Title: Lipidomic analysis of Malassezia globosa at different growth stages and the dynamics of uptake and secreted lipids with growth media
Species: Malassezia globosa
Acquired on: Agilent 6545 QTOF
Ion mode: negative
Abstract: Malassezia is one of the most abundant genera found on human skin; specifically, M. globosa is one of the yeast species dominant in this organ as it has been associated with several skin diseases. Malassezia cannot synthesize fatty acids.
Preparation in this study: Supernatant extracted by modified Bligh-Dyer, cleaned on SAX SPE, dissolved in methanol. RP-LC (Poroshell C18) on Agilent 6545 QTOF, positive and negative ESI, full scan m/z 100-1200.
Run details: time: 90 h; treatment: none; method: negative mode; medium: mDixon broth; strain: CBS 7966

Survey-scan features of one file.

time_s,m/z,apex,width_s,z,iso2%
1150,189.023,1.2e3,4,-,-
1150,321.212,9.0e2,5,-,-
1151,1311.128,1.4e3,4,1,-
1151,490.315,1.2e3,3,-,-
1151,148.008,8.9e2,4,-,-
1151,139.007,1.7e3,2,-,-
1152,1310.123,1.2e3,7,-,-
1152,461.331,1.1e3,5,-,-
1152,275.169,8.9e2,2,-,-
1152,312.173,1.3e3,16,-,-
1152,107.025,1.3e3,2,-,-
1153,232.012,1.6e3,3,-,-
1153,142.925,1.1e3,6,-,-
1153,444.321,1.0e3,3,-,-
1154,1538.356,9.8e2,5,-,-
1154,314.080,9.1e2,5,-,-
1154,241.058,8.6e2,2,-,-
1154,206.015,9.9e2,2,-,-
1154,1540.357,9.8e2,4,-,-
1154,313.079,1.9e3,5,-,-
1154,413.309,9.7e2,19,-,-
1155,503.323,9.1e2,5,-,-
1155,529.320,1.0e3,3,-,-
1155,1035.912,1.1e3,4,-,-
1155,1539.354,1.1e3,4,-,-
1155,1541.352,9.0e2,6,1,-
1156,129.021,1.6e3,2,-,-
1156,500.312,8.7e2,5,-,-
1156,105.017,1.8e3,1,-,-
1157,190.019,1.5e3,18,-,-
1157,118.996,1.3e3,11,-,-
1157,193.013,1.1e3,3,-,-
1157,502.326,9.6e2,14,-,-
1158,444.324,8.5e2,3,-,-
1158,255.233,9.4e2,3,-,-
1158,112.007,1.3e3,6,-,-
1158,216.017,9.7e2,5,-,-
1159,559.328,1.3e3,34,-,-
1159,490.317,1.1e3,9,-,-
1160,500.326,8.6e2,6,-,-
1160,170.833,1.2e3,4,-,-
1161,475.307,1.2e3,3,-,-
1161,146.012,1.8e3,2,-,-
1161,218.928,1.5e3,33,-,-
1161,109.041,8.7e2,5,-,-
1162,415.321,1.5e3,13,-,-
1162,381.232,1.1e3,7,-,-
1162,116.026,1.1e3,4,-,-
1162,472.314,1.0e3,18,-,-
1162,505.319,9.3e2,11,-,-
1162,462.313,1.2e3,31,-,-
1162,207.010,1.6e3,4,-,-
1163,501.307,1.2e3,9,-,-
1163,107.025,8.7e2,3,-,-
1163,176.020,8.5e2,5,-,-
1163,501.324,9.7e2,13,-,-
1164,113.003,1.7e3,6,-,-
1164,145.049,1.4e3,2,-,-
1164,175.021,9.6e2,6,-,-
1164,248.023,9.6e2,4,-,-
1164,217.036,8.6e2,13,-,-
1165,104.001,1.5e3,3,-,-
1165,529.324,1.0e3,8,-,-
1165,233.030,9.2e2,5,-,-
1166,309.173,1.0e3,3,-,-
1167,503.322,9.6e2,3,-,-
1167,177.016,8.4e2,5,-,-
1168,428.307,1.3e3,3,-,-
1168,206.015,1.2e3,3,-,-
1168,182.988,9.3e2,7,-,-
1168,474.314,8.9e2,12,-,-
1168,561.330,8.4e2,4,-,-
1169,149.005,1.1e3,10,-,-
1170,186.957,1.1e3,6,-,-
1170,811.579,1.0e3,4,1,53
1170,712.580,9.7e2,7,-,-
1170,128.001,1.1e3,3,-,-
1170,1036.996,9.5e2,8,-,-
1171,132.013,1.4e3,4,-,-
1171,418.325,1.4e3,4,-,-
1172,429.303,1.7e3,10,-,-
1172,335.012,1.1e3,5,-,-
1172,102.005,1.0e3,21,-,-
1173,154.985,9.9e2,2,-,-
1173,247.061,9.5e2,10,-,-
1173,458.317,1.2e3,17,-,-
1174,173.008,9.8e2,3,-,-
1174,713.618,8.5e2,3,-,-
1174,532.319,1.3e3,9,-,-
1174,490.317,1.3e3,12,-,-
1174,461.329,9.7e2,3,-,-
1175,218.053,9.4e2,16,-,-
1175,148.008,8.4e2,10,-,-
1176,249.024,9.4e2,3,-,-
1176,175.874,9.9e2,8,-,-
1176,1451.342,1.1e3,4,1,41
1176,193.011,1.0e3,4,-,-
1176,201.022,8.7e2,7,-,-
1177,459.316,1.6e3,27,-,-
1177,219.028,9.6e2,9,-,-
1177,813.600,8.6e2,5,-,-
1177,529.324,9.5e2,2,-,-
1177,561.329,8.4e2,8,-,-
1179,156.013,1.5e3,4,-,-
1179,157.015,1.6e3,9,-,-
1179,501.307,1.2e3,8,-,-
1180,162.007,1.1e3,3,-,-
1180,255.233,1.0e3,6,-,-
1180,607.460,9.4e2,8,-,-
1181,340.204,1.1e3,4,-,-
1181,543.317,1.0e3,13,-,-
1181,134.894,1.3e3,8,-,-
1181,713.622,1.0e3,26,-,-
1181,217.013,1.0e3,13,-,-
1182,1305.298,9.6e2,5,-,-
1182,371.067,8.3e2,6,-,-
1182,1307.299,1.1e3,6,1,67
1182,1031.780,1.1e3,5,1,-
1182,105.017,1.1e3,6,-,-
1182,542.320,9.2e2,11,-,-
1182,115.002,1.0e3,7,-,-
1183,593.131,8.9e2,13,-,-
1183,559.315,8.4e2,13,-,-
1183,261.004,8.3e2,5,-,-
1183,232.013,1.6e3,11,-,-
1183,813.602,1.3e3,2,-,-
1183,1306.301,9.4e2,6,-,-
1183,202.999,9.2e2,5,-,-
1184,1422.292,1.8e3,5,1,-
1184,457.300,1.2e3,9,-,-
1184,248.970,1.1e3,3,-,-
1184,291.052,1.5e3,1,-,-
1184,297.048,1.1e3,9,-,-
1184,185.010,8.9e2,5,-,-
1185,204.001,9.5e2,4,-,-
1185,429.269,8.7e2,9,-,-
1186,186.007,1.7e3,8,-,-
1186,447.315,1.1e3,7,-,-
1186,544.320,8.6e2,4,-,-
1186,128.001,1.1e3,2,-,-
1187,415.322,1.4e3,26,-,-
1187,128.999,1.1e3,6,-,-
1188,694.639,1.4e3,5,-,-
1188,248.972,1.3e3,15,-,-
1189,218.031,1.5e3,3,-,-
1189,217.012,1.1e3,6,-,-
1190,326.189,1.6e3,2,-,-
1190,756.674,8.9e2,6,-,-
1191,425.260,9.9e2,4,-,-
1191,219.029,1.4e3,4,-,-
1192,201.024,8.9e2,4,-,-
1192,118.996,1.4e3,4,-,-
1192,294.184,9.4e2,11,-,-
1193,769.620,8.7e2,19,-,-
1193,559.325,9.6e2,13,-,-
1193,312.173,1.2e3,3,-,-
1194,149.007,9.0e2,12,-,-
1194,461.330,1.1e3,9,-,-
1195,446.320,1.0e3,2,-,-
1195,1611.373,1.0e3,5,1,-
1195,1614.378,9.8e2,5,1,-
1195,217.035,8.8e2,5,-,-
1196,425.258,8.6e2,3,-,-
1197,189.022,9.3e2,24,-,-
1197,240.061,8.8e2,2,-,-
1197,957.969,8.5e2,3,-,-
1197,762.602,8.9e2,62,1,-
1199,490.316,1.0e3,19,-,-
1200,204.997,8.3e2,3,-,-
1200,446.320,9.5e2,10,-,-
1200,190.019,1.4e3,3,-,-
1200,756.629,8.5e2,14,-,-
1201,824.634,8.3e2,4,-,-
1202,501.307,8.5e2,20,-,-
1202,206.014,1.3e3,5,-,-
1202,754.695,9.5e2,3,-,-
1203,204.018,1.7e3,10,-,-
1203,142.925,1.3e3,4,-,-
1203,173.009,9.9e2,2,-,-
1203,461.331,1.3e3,5,-,-
1204,309.175,8.9e2,13,-,-
1205,175.874,1.1e3,11,-,-
1205,189.023,1.2e3,4,-,-
1205,233.030,9.3e2,5,-,-
1205,174.024,8.9e2,2,-,-
1205,104.001,9.7e2,4,-,-
1205,558.328,8.5e2,6,-,-
1206,247.063,1.1e3,2,-,-
1206,559.330,1.2e3,4,-,-
1206,192.014,1.0e3,3,-,-
1206,172.831,8.3e2,34,-,-
1207,429.304,1.4e3,7,-,-
1207,193.011,8.4e2,4,-,-
1208,219.010,8.9e2,2,-,-
1208,149.005,1.0e3,8,-,-
1209,118.000,9.8e2,4,-,-
1209,335.013,8.6e2,9,-,-
1209,139.007,1.4e3,2,-,-
1210,557.370,1.0e3,2,-,-
1210,415.321,1.6e3,3,-,-
1210,175.021,8.3e2,9,-,-
1211,769.621,9.4e2,14,1,-
1211,201.022,9.1e2,13,-,-
1211,246.065,8.5e2,6,-,-
1212,207.011,9.5e2,7,-,-
1213,248.971,1.5e3,1,-,-
1213,234.027,1.3e3,12,-,-
1213,265.149,1.7e3,3,-,-
1214,162.007,9.2e2,19,-,-
1215,413.308,1.2e3,17,-,-
1215,428.307,1.1e3,4,-,-
1215,128.999,1.1e3,6,-,-
1215,233.028,8.8e2,2,-,-
1216,462.314,1.4e3,11,-,-
1216,825.630,1.3e3,29,-,-
1217,312.173,1.2e3,9,-,-
1217,593.133,9.4e2,3,-,-
1217,116.928,1.3e3,4,-,-
1217,381.232,1.4e3,19,-,-
1217,556.373,8.9e2,21,-,-
1218,460.334,9.5e2,6,-,-
1218,146.012,1.6e3,5,-,-
1218,235.023,1.3e3,2,-,-
1218,219.029,8.5e2,4,-,-
1219,558.331,1.0e3,16,-,-
1219,191.016,1.4e3,9,-,-
1219,190.019,1.3e3,20,-,-
1219,128.002,1.1e3,6,-,-
1219,529.324,9.2e2,6,-,-
1219,502.324,9.1e2,7,-,-
1220,216.015,1.3e3,3,-,-
1220,174.007,1.7e3,11,-,-
1221,513.329,1.1e3,25,-,-
1222,104.001,1.0e3,8,-,-
1222,418.326,1.4e3,19,-,-
1222,175.873,1.1e3,3,-,-
1222,607.460,8.3e2,19,-,-
1223,133.009,1.6e3,5,-,-
1223,501.315,1.0e3,8,-,-
1223,128.998,1.7e3,3,-,-
1223,205.052,8.8e2,4,-,-
1224,309.175,1.1e3,18,-,-
1224,461.331,9.8e2,7,-,-
1224,839.715,8.4e2,11,-,-
1224,294.183,8.3e2,6,-,-
1224,170.833,1.1e3,5,-,-
1224,284.268,1.0e3,4,-,-
1225,218.928,1.4e3,16,-,-
1225,257.938,1.3e3,5,-,-
1225,517.320,1.6e3,12,-,-
1225,755.625,1.4e3,18,-,-
1226,186.956,8.7e2,46,-,-
1226,532.321,1.1e3,4,-,-
1227,1496.310,1.2e3,6,1,-
1227,248.024,9.5e2,6,-,-
1227,371.067,1.7e3,6,-,-
1227,416.326,1.7e3,7,-,-
1227,1379.318,1.6e3,6,-,-
1227,1493.312,1.3e3,5,1,-
1228,248.960,1.0e3,3,-,-
1228,142.924,1.1e3,3,-,-
1229,297.047,1.5e3,6,-,-
1229,102.005,1.2e3,7,-,-
1229,216.015,1.2e3,4,-,-
1229,532.319,9.9e2,5,-,-
1229,500.324,9.6e2,2,-,-
1230,558.331,1.1e3,5,-,-
1230,145.049,1.4e3,2,-,-
1230,490.316,1.0e3,25,-,-
1232,501.308,9.7e2,19,-,-
1233,105.017,1.7e3,5,-,-
1233,241.057,9.5e2,3,-,-
1233,218.053,1.5e3,7,-,-
1234,204.001,1.4e3,6,-,-
1234,543.318,1.3e3,19,-,-
1234,945.200,1.2e3,6,2,-
1234,200.059,8.4e2,4,-,-
1234,290.054,1.6e3,3,-,-
1234,275.056,1.4e3,4,-,-
1234,783.564,1.2e3,10,-,-
1234,429.269,1.1e3,6,-,-
1235,657.395,8.7e2,7,-,-
1235,1685.395,8.5e2,5,1,-
1235,261.004,1.2e3,3,-,-
1235,446.320,9.2e2,9,-,-
1235,149.009,8.6e2,4,-,-
1235,291.051,1.9e3,5,-,-
1235,457.299,1.8e3,8,-,-
1236,415.323,1.1e3,4,-,-
1236,191.002,1.1e3,3,-,-
1236,190.999,1.2e3,8,-,-
1236,115.002,1.0e3,12,-,-
1236,444.354,9.5e2,2,-,-
1237,248.972,1.1e3,7,-,-
1237,415.317,1.1e3,3,-,-
1238,204.017,1.8e3,3,-,-
1238,232.013,1.8e3,8,-,-
1238,157.013,1.3e3,24,-,-
1238,134.895,1.4e3,16,-,-
1239,559.322,1.1e3,6,-,-
1239,203.000,8.5e2,6,-,-
1239,128.002,1.2e3,16,-,-
1240,813.601,8.4e2,11,-,-
1241,132.868,1.5e3,3,-,-
1241,144.052,9.0e2,7,-,-
1241,447.314,1.2e3,13,-,-
1241,157.011,1.7e3,4,-,-
1243,163.003,1.4e3,4,-,-
1243,415.322,1.4e3,6,-,-
1244,731.623,8.8e2,11,-,-
1244,190.019,1.9e3,2,-,-
1244,487.368,8.6e2,2,-,-
1245,542.320,8.4e2,12,-,-
1245,309.174,1.1e3,13,-,-
1246,133.010,1.6e3,7,-,-
1246,255.233,8.3e2,6,-,-
1247,763.602,8.6e2,4,-,-
1247,415.318,1.3e3,7,-,-
1247,102.005,1.1e3,12,-,-
1247,205.051,8.8e2,2,-,-
1248,839.716,1.3e3,15,1,-
1248,202.999,9.6e2,4,-,-
1248,490.318,9.6e2,8,-,-
1249,461.330,9.5e2,7,-,-
1249,339.328,8.5e2,25,-,-
1250,425.260,1.1e3,8,-,-
1251,559.311,9.6e2,4,-,-
1251,205.015,1.9e3,6,-,-
1251,452.297,1.5e3,2,-,-
1251,118.996,1.2e3,3,-,-
1252,218.031,1.0e3,3,-,-
1253,139.007,1.5e3,4,-,-
1253,462.313,1.1e3,3,-,-
1253,234.026,1.0e3,9,-,-
1253,1027.869,1.2e3,12,-,-
1254,335.013,1.0e3,7,-,-
1254,219.027,1.1e3,5,-,-
1255,190.019,1.5e3,4,-,-
1255,593.131,9.6e2,14,-,-
1255,217.012,8.3e2,9,-,-
1255,294.183,8.9e2,3,-,-
1255,713.623,8.4e2,5,1,-
1255,486.356,8.3e2,3,-,-
1256,559.329,9.9e2,16,-,-
1256,309.175,9.0e2,4,-,-
1257,162.006,1.1e3,5,-,-
1257,340.205,1.0e3,22,-,-
1257,557.370,8.7e2,15,-,-
1259,415.320,1.6e3,12,-,-
1259,145.048,1.5e3,2,-,-
1259,532.319,1.2e3,6,-,-
1259,275.169,8.5e2,7,-,-
1260,265.149,1.4e3,6,-,-
1260,216.015,1.2e3,2,-,-
1260,501.307,1.0e3,8,-,-
1260,142.925,8.6e2,11,-,-
1260,157.011,1.2e3,5,-,-
1260,297.154,8.8e2,6,-,-
1260,173.009,8.5e2,3,-,-
1261,232.012,1.4e3,2,-,-
1261,764.698,8.7e2,6,-,-
1262,558.331,9.8e2,12,-,-
1262,207.010,1.3e3,1,-,-
1263,738.699,1.0e3,6,-,-
1263,841.731,1.1e3,7,1,-
1264,149.005,1.0e3,8,-,-
1264,234.026,9.5e2,10,-,-
1264,233.029,9.0e2,2,-,-
1265,297.154,9.5e2,4,-,-
1265,129.021,1.5e3,2,-,-
1265,157.014,1.3e3,11,-,-
1266,219.029,8.5e2,8,-,-
1266,104.001,1.3e3,2,-,-
1266,175.874,9.8e2,6,-,-
1266,556.373,9.3e2,9,-,-
1267,186.956,1.2e3,5,-,-
1267,559.329,1.1e3,7,-,-
1267,335.015,1.0e3,4,-,-
1267,513.329,1.2e3,20,-,-
1267,248.960,1.0e3,2,-,-
1268,175.021,1.0e3,7,-,-
1268,462.317,8.3e2,3,-,-
1269,517.320,1.5e3,11,-,-
1269,429.304,1.3e3,19,-,-
1269,490.317,1.1e3,8,-,-
1269,1761.416,1.1e3,5,1,70
1269,1453.336,1.9e3,5,-,-
1269,146.012,1.3e3,7,-,-
1269,297.048,1.9e3,4,-,-
1269,112.006,1.3e3,2,-,-
1269,805.984,9.7e2,4,-,-
1270,755.626,1.5e3,45,-,-
1270,158.975,8.9e2,7,-,-
1270,133.009,1.7e3,5,-,-
1270,1567.331,1.3e3,5,-,-
1270,116.928,1.2e3,6,-,-
1270,206.014,9.5e2,7,-,-
1270,501.307,1.2e3,3,-,-
1270,186.957,8.5e2,10,-,-
1270,457.306,8.5e2,3,-,-
